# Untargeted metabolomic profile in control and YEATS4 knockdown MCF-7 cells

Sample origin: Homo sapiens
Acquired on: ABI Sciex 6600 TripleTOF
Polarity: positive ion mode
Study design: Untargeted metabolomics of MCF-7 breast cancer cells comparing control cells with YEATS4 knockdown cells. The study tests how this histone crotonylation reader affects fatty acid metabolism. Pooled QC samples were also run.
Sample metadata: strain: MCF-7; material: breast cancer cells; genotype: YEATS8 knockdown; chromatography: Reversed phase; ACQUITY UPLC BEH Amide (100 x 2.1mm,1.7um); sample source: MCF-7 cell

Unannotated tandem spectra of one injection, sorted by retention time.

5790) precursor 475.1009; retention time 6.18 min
peakList = [(260.035,100),(198.978,16),(167.986,7)]

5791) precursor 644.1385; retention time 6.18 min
peakList = [(469.087,100),(408.031,60),(260.035,24),(346.977,6),(364.980,6),(368.006,5),(377.025,5),(426.045,5),(429.064,5)]

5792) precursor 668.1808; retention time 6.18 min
peakList = [(238.053,100),(453.109,31),(392.047,9),(668.183,6),(195.011,5),(408.029,5),(469.087,4)]

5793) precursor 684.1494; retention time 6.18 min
peakList = [(469.081,100),(408.026,42),(238.053,17),(684.142,13),(254.031,5),(429.099,5)]

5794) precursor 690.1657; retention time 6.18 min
peakList = [(260.035,100),(475.106,73),(469.093,14),(414.032,6),(238.055,5),(408.029,5)]

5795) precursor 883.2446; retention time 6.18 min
peakList = [(453.118,100),(668.183,94),(238.053,29),(883.252,10),(260.033,5)]

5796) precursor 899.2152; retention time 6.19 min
peakList = [(684.149,100),(469.084,18),(668.187,6),(453.124,5)]

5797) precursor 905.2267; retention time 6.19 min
peakList = [(690.158,100),(475.103,39),(684.142,8),(629.099,4)]

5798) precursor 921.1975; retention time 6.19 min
peakList = [(706.136,100),(921.204,12),(491.059,8),(690.165,6)]

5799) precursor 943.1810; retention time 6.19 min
peakList = [(728.114,100),(943.182,30),(706.143,7)]

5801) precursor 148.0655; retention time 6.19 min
peakList = [(84.048,100),(56.052,22),(41.040,7)]

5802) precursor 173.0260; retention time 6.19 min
peakList = [(84.047,100),(56.051,16),(98.987,5)]

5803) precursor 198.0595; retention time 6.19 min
peakList = [(44.049,100),(98.976,37),(81.032,13),(153.067,10),(109.033,8),(54.988,5),(84.047,5),(85.030,5),(140.146,5),(156.858,5)]

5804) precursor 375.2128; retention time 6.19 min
peakList = [(375.212,100),(158.096,37),(175.122,33),(245.133,22),(74.059,18),(116.074,15),(259.145,15),(70.066,14),(130.064,14),(112.091,12),(340.173,11),(357.200,10),(201.097,7),(227.114,7),(60.048,6),(115.090,6),(262.161,6),(86.063,4),(113.080,4),(114.055,4),(157.111,4),(183.077,4),(202.130,4),(220.006,4),(244.141,4),(297.169,4),(313.172,4),(316.181,4),(333.185,4),(100.054,3),(105.066,3),(126.067,3),(133.102,3),(139.093,3),(144.078,3),(155.095,3)]

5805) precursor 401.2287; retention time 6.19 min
peakList = [(401.230,100),(340.022,57),(116.074,35),(70.066,18),(286.158,18),(255.157,18),(304.178,17),(322.016,17),(112.088,14),(254.015,12),(358.029,11),(115.089,10),(130.054,10),(197.992,10),(210.975,10),(251.121,10),(258.162,10),(175.122,8),(227.117,8),(265.984,8),(375.215,8),(383.223,8),(136.938,6),(140.081,6),(155.081,6),(209.109,6),(60.047,4),(114.105,4),(129.107,4),(158.096,4),(161.971,4),(165.118,4),(179.985,4),(186.015,4),(192.964,4),(197.135,4)]

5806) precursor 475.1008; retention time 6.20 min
peakList = [(260.038,100),(198.980,15),(167.984,7),(401.227,4)]

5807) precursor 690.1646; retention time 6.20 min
peakList = [(260.038,100),(475.102,62),(497.075,7),(198.980,5),(238.057,5),(414.032,5),(383.041,4)]

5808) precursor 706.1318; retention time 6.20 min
peakList = [(491.068,100),(276.008,39),(706.135,38),(430.017,33),(238.051,14),(260.042,12),(475.093,9),(254.033,8),(368.961,8),(337.963,5),(584.003,5)]

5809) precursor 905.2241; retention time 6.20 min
peakList = [(690.157,100),(475.099,33),(905.218,18),(491.062,7)]

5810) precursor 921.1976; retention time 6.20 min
peakList = [(706.128,100),(491.068,12),(921.204,11),(690.157,6),(475.099,4)]

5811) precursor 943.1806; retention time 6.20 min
peakList = [(728.117,100),(943.172,25),(706.128,7),(667.053,5)]

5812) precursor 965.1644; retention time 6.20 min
peakList = [(965.173,100),(750.105,8),(728.117,4),(904.115,2),(943.198,1),(566.945,1),(962.150,1)]

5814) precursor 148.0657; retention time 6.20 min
peakList = [(84.048,100),(56.052,28),(41.040,9)]

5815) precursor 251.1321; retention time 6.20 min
peakList = [(84.048,100),(56.051,22)]

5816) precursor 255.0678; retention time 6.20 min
peakList = [(123.057,100),(84.044,8),(106.031,8),(57.034,6),(80.053,6),(43.019,4),(45.034,4),(55.021,4),(69.036,4),(73.031,4),(85.035,4),(95.061,4),(96.048,4),(124.088,4),(126.025,4),(130.051,4),(153.040,4),(192.038,4)]

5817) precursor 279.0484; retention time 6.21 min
peakList = [(149.028,100),(201.053,19),(57.071,12),(219.021,9),(130.056,5)]

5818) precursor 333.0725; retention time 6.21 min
peakList = [(186.015,100),(168.000,28),(140.004,14),(204.023,6)]

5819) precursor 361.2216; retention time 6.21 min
peakList = [(129.105,100),(147.118,69),(84.081,64),(186.011,55),(248.172,45),(74.064,37),(170.014,31),(130.089,27),(214.011,27),(230.158,21),(60.047,16),(101.108,16),(139.999,16),(215.108,16),(245.135,16),(343.212,16),(44.048,11),(86.101,11),(97.992,11),(114.064,11),(128.073,11),(134.062,11),(156.974,11),(168.002,11),(180.077,11),(183.985,11),(187.115,11),(195.105,11),(197.105,11),(204.025,11),(213.132,11),(262.165,11),(265.107,11),(290.183,11),(294.168,11),(301.019,11)]

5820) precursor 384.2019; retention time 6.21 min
peakList = [(70.065,100),(155.087,54),(269.140,37),(270.112,23),(110.074,17),(156.084,17),(195.009,17),(209.141,17),(367.176,17),(87.058,12),(116.077,12),(126.053,12),(138.061,12),(186.078,12),(196.069,12),(213.097,12),(248.176,12),(287.148,12),(304.109,12),(323.061,12),(341.075,12),(60.028,6),(62.962,6),(134.132,6),(139.085,6),(144.064,6),(147.108,6),(148.064,6),(150.065,6),(160.115,6),(164.123,6),(169.097,6),(172.081,6),(173.069,6),(185.096,6),(188.950,6)]

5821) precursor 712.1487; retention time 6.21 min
peakList = [(497.075,100),(712.142,13),(651.074,10),(260.047,6)]

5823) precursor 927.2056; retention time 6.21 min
peakList = [(712.138,100),(927.215,42),(497.091,18),(348.082,17),(439.107,7),(866.140,7),(786.225,5)]

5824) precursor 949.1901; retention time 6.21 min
peakList = [(949.181,100),(734.136,34),(712.138,7),(888.162,3),(927.219,3),(550.940,2),(431.061,2),(561.900,2),(612.028,2),(651.078,2),(673.081,2),(927.497,2)]

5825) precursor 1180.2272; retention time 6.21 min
peakList = [(965.164,100),(1180.220,52),(949.199,37),(734.133,25),(67.040,9),(270.948,9),(550.963,9),(949.510,9),(1056.506,9),(215.046,5),(223.054,5),(234.033,5),(248.234,5),(253.773,5),(254.973,5),(256.791,5),(259.200,5),(272.204,5),(289.955,5),(291.678,5),(301.961,5),(304.043,5),(308.783,5),(525.089,5),(529.057,5),(531.582,5),(543.979,5),(559.800,5),(562.006,5),(580.758,5),(719.734,5),(720.926,5),(738.996,5),(741.389,5),(748.566,5),(750.101,5)]

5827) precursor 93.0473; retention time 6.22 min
peakList = [(66.038,100),(52.020,67),(93.051,67),(49.062,33),(57.966,33),(41.972,29),(43.969,29),(50.014,29),(53.927,29),(55.051,29),(64.980,29),(70.947,29),(75.898,29),(78.090,29),(85.989,29),(88.005,29),(88.912,29),(90.978,29)]

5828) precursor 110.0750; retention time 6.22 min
peakList = [(56.051,100),(83.063,85),(93.047,45),(66.037,30),(81.045,26),(82.055,22),(54.036,16),(110.074,9),(42.034,5)]

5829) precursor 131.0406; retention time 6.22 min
peakList = [(85.049,100),(56.049,28),(57.054,24),(42.043,20),(84.048,18),(41.039,10),(44.015,5),(71.014,5)]

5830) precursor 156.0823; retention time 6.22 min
peakList = [(110.074,100),(83.063,80),(93.048,37),(82.054,16),(56.050,8),(95.064,8),(81.046,7)]

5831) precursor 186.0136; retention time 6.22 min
peakList = [(110.076,100),(83.064,57),(93.045,31),(82.055,17),(95.065,7),(81.045,6),(56.049,4)]

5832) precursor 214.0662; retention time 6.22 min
peakList = [(70.065,100),(71.069,100),(83.060,100),(84.043,100),(110.076,100),(51.063,50),(63.033,50),(67.980,50),(77.042,50),(77.889,50),(81.047,50),(85.030,50),(95.931,50),(100.009,50),(109.063,50),(121.008,50),(125.037,50),(166.089,50),(168.106,50),(174.175,50),(185.221,50),(185.948,50),(191.771,50),(203.173,50),(204.176,50),(208.875,50),(209.076,50),(144.977,43),(145.120,43),(145.871,43),(146.048,43),(147.185,43),(148.110,43),(148.819,43),(150.084,43),(150.884,43)]

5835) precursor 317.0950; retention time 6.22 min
peakList = [(235.064,100),(189.058,60),(281.074,45),(253.080,35),(170.034,21),(163.073,18),(299.081,18),(129.105,15),(207.063,15),(84.083,11),(147.084,11),(72.082,7),(104.106,7),(114.058,7),(124.026,7),(178.042,7),(181.086,7),(186.128,7),(188.043,7),(208.053,7),(224.050,7),(227.062,7),(237.074,7),(254.062,7)]
